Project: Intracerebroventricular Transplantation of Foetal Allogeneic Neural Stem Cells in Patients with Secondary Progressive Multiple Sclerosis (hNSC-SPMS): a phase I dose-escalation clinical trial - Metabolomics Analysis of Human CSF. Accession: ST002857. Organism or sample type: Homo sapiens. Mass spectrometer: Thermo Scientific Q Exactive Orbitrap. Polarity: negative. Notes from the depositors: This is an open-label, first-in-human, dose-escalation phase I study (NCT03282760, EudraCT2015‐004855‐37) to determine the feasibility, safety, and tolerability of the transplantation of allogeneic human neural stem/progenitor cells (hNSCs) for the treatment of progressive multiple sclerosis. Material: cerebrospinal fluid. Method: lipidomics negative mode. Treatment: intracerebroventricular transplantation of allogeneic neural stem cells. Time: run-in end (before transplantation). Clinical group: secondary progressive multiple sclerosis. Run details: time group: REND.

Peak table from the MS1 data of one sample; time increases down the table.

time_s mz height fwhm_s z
79 175.061 1.4e4 10 -
80 146.965 6.8e4 5 -
80 447.134 5.3e4 5 -
80 222.936 5.1e4 5 -
80 225.757 1.9e4 5 -
80 397.945 1.8e4 7 -
80 151.060 1.1e4 6 -
80 139.075 9.7e3 3 -
80 344.039 1.9e4 15 -
80 219.008 1.7e4 11 -
80 192.981 1.6e4 6 -
80 158.035 1.4e4 5 -
80 128.034 1.0e4 13 -
80 170.093 1.0e4 5 -
81 137.071 7.9e4 3 -
81 171.138 6.4e4 12 -
81 241.181 4.0e4 83 -
81 253.155 2.4e4 17 -
81 158.974 1.1e5 12 -
81 202.987 7.0e4 106 -
81 377.058 5.5e4 6 -
81 255.055 3.3e4 4 -
81 222.060 2.4e4 3 -
81 270.215 1.9e4 18 -
81 134.046 1.6e4 7 -
81 251.140 1.5e4 6 -
81 226.987 1.0e5 5 -
81 150.066 8.3e4 4 -
81 223.133 6.9e4 5 -
81 222.934 5.8e4 6 -
81 164.082 5.7e4 2 -
81 281.249 2.4e4 10 -
81 132.044 1.9e4 26 -
81 188.009 1.7e4 5 -
81 287.152 1.7e4 6 -
81 282.995 1.7e4 5 -
81 134.060 1.6e4 4 -
81 135.044 1.6e4 10 -
81 145.097 1.1e4 5 -
82 188.129 2.9e4 60 -
